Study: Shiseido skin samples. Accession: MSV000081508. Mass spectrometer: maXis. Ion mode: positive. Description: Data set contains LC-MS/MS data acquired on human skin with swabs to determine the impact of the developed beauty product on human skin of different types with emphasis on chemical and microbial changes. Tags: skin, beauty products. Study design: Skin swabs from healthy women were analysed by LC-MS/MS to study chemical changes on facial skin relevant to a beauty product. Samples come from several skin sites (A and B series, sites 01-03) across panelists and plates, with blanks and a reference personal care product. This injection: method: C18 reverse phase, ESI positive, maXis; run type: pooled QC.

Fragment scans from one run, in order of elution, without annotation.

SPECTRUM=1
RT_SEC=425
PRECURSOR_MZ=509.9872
#MZ  Rel. Int.
241.9065  181
253.9176  466
352.3897  552
371.1638  267
388.7646  222
396.1440  95
396.3316  104
426.8244  231
450.8143  461
452.3336  452
453.7881  118
498.4973  258
507.0092  181
507.4992  1000
507.8007  543
507.9896  407

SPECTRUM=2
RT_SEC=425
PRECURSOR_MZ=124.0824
#MZ  Rel. Int.
123.0490  53
124.0407  141
124.0836  1000
124.1182  72

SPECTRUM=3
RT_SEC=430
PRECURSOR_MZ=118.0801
#MZ  Rel. Int.
108.5154  1000

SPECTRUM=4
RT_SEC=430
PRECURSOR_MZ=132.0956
#MZ  Rel. Int.
86.1001  269
95.0777  228
98.9734  246
132.0986  1000

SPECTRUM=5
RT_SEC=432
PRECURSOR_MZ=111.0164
#MZ  Rel. Int.
83.0823  943
99.0104  1000

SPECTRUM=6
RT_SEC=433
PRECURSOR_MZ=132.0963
#MZ  Rel. Int.
86.0939  1000
88.1863  103
90.5047  486
99.5018  388
108.5183  663
112.0423  103

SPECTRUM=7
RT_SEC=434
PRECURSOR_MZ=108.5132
#MZ  Rel. Int.
98.5109  1000
102.1846  168

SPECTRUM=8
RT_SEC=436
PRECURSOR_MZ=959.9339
#MZ  Rel. Int.
143.8178  194
197.8723  194
257.1784  118
265.0009  527
311.0073  194
476.7652  678
536.7368  280
576.7556  570
592.9017  441
600.7169  947
672.7043  452
687.6504  828
694.7016  366
714.9611  1000
876.7248  699
926.7847  194
943.2850  398
943.9191  280
954.9630  721

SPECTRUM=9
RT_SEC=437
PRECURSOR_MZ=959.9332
#MZ  Rel. Int.
144.9588  214
190.0098  214
204.1972  214
250.8060  548
364.8768  214
370.9518  214
446.7574  453
533.7065  524
665.7038  464
702.6832  453
711.0803  357
716.6929  643
776.6036  453
799.2350  881
803.9517  655
815.6654  488
830.8490  583
863.5738  333
877.2882  940
884.2537  703
899.6732  405
922.0042  369
957.9614  1000

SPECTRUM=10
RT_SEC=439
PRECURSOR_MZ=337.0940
#MZ  Rel. Int.
183.0298  980
197.9988  828
242.8924  182
247.1726  1000
277.2135  556
299.8966  717
300.3233  192
331.7605  647
332.7329  313

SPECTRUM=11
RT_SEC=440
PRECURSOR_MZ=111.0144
#MZ  Rel. Int.
79.0146  164
88.0188  377
97.0590  71
109.0172  1000

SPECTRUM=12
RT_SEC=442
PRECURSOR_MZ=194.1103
#MZ  Rel. Int.
121.0332  125
133.9428  249
164.0796  180
194.1141  1000

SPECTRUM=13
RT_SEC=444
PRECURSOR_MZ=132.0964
#MZ  Rel. Int.
86.0974  708
110.0158  642
111.0206  1000
118.9675  500

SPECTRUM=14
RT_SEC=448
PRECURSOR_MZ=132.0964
#MZ  Rel. Int.
86.0897  480
101.0063  433
104.9532  456
111.0216  1000
117.9583  450

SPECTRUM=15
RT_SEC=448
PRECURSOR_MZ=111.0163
#MZ  Rel. Int.
106.0295  1000

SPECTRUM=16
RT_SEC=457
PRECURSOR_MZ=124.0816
#MZ  Rel. Int.
89.9492  1000

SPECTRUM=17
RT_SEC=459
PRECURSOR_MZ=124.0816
#MZ  Rel. Int.
123.0946  66
124.0400  167
124.0867  1000
124.1718  94

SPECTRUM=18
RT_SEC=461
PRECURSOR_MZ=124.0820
#MZ  Rel. Int.
107.0603  1000
116.9655  217

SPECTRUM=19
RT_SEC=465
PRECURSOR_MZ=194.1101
#MZ  Rel. Int.
117.0879  627
151.9399  720
165.1275  453
168.0943  240
170.9776  693
174.9708  1000
175.9625  333
176.2232  240

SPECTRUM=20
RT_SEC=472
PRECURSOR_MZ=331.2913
#MZ  Rel. Int.
77.0038  1000
127.8994  164
139.0803  636
147.0831  818
159.1149  818
163.9050  636
165.0967  591
169.9846  728
244.8491  400
270.9208  828
272.8683  518
274.8319  482
276.9363  982
290.8540  609
313.2002  309
313.2842  155
313.7674  191
317.8214  164
329.1698  536

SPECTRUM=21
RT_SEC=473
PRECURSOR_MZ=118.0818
#MZ  Rel. Int.
117.9580  228
118.0853  1000
118.1465  86

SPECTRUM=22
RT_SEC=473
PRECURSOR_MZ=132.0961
#MZ  Rel. Int.
86.0973  346
90.5061  278
99.5110  1000
108.5166  282
109.5143  614
110.0120  146

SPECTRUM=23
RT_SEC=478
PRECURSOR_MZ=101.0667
#MZ  Rel. Int.
76.9335  147
101.0705  1000

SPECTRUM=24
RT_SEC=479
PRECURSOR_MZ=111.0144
#MZ  Rel. Int.
84.9391  444
87.0007  107
100.0166  1000
100.8618  101
109.0158  955

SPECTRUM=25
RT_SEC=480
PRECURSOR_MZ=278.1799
#MZ  Rel. Int.
108.1043  149
194.8362  149
196.0579  438
218.8793  1000
218.9073  570
242.8431  537
243.9656  826
274.0878  818

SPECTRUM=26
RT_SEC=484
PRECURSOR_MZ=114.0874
#MZ  Rel. Int.
102.6490  41
106.9456  73
114.0899  1000

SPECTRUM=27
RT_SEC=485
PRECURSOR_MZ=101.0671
#MZ  Rel. Int.
93.3367  91
101.0701  1000

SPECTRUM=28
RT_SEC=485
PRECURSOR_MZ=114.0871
#MZ  Rel. Int.
102.5083  236
114.0899  1000

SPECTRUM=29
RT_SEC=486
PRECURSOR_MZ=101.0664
#MZ  Rel. Int.
101.0694  1000

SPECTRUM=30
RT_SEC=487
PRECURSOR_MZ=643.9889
#MZ  Rel. Int.
261.1053  531
284.8156  643
293.1878  143
322.2562  619
368.8561  444
395.4771  571
431.7512  1000
434.9801  143
442.1239  309
442.7597  397
442.7970  595
473.7365  397
477.7690  143
502.8478  460
562.6668  437
565.2938  341
586.3294  389
601.5048  611

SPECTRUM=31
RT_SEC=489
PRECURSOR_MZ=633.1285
#MZ  Rel. Int.
184.8862  577
223.0585  618
225.0594  825
251.9838  1000
268.0020  753
284.8123  670
290.8738  773
302.2151  793
342.7778  381
362.0215  588
373.0976  876
392.8556  186
421.7906  412
532.6294  670
552.9080  742
608.5858  928
615.3940  546
630.2076  577

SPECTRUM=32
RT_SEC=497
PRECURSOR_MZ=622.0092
#MZ  Rel. Int.
117.0905  519
164.1489  304
204.9741  323
226.0667  165
247.9338  430
254.9174  601
263.9554  323
274.9315  500
285.1089  380
285.9586  532
287.9400  437
290.9321  336
331.9451  392
343.7582  399
371.9626  1000
440.8178  380
448.7756  342
455.9774  386
504.6830  544
540.0090  526
546.6323  430
558.0328  633
579.0878  336
599.9272  354
619.0956  354

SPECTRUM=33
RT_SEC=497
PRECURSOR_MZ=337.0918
#MZ  Rel. Int.
102.0237  216
167.9243  1000
169.9357  205
211.1141  841
222.9109  148
317.2183  636

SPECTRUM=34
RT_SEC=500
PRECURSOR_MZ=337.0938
#MZ  Rel. Int.
117.9549  565
140.0607  778
177.0028  611
200.9014  926
221.1594  944
236.1498  139
335.1547  593
335.2209  435
335.2961  1000

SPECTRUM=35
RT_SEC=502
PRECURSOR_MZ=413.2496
#MZ  Rel. Int.
279.8814  493
281.0301  122
380.8300  135
393.7968  446
411.0972  1000

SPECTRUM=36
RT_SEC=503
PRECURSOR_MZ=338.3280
#MZ  Rel. Int.
109.1137  727
122.9573  973
135.1193  600
138.1295  609
142.1210  691
153.1224  1000
185.0366  173
209.9047  182
213.2278  627
223.0899  537
232.1486  164
254.2458  900
261.2668  718
265.1811  646
275.2711  600
315.9768  655
321.3119  963
322.9615  736
336.1373  709

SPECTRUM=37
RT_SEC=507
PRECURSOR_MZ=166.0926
#MZ  Rel. Int.
99.0778  225
124.0840  813
125.0800  1000
149.0307  950

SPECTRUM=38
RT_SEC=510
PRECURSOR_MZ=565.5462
#MZ  Rel. Int.
282.2746  963
283.2830  835
299.3116  128
300.3076  730
310.2690  436
310.3133  1000
311.3101  436
327.3272  918
368.3159  135
384.7692  399
398.3005  594
398.8049  128
400.7264  511
422.7549  677
446.7096  256
520.6508  233
521.8832  383
531.7108  541

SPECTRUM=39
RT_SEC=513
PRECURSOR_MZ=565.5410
#MZ  Rel. Int.
214.0444  278
281.2888  305
282.2780  933
283.2778  92
283.3017  193
284.8071  573
299.2998  488
309.3161  509
310.3106  1000
311.1155  64
316.9131  61
327.3372  163
368.1360  281
408.9949  237
422.7317  200
430.6628  268
440.7191  305
456.1783  47
472.7382  261
489.8796  61
517.8026  183
523.6523  230
562.9991  200
563.3575  244

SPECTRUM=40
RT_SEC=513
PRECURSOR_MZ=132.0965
#MZ  Rel. Int.
85.0048  862
86.0942  613
98.0034  562
99.9361  131
115.9654  744
117.9569  1000
118.0199  665
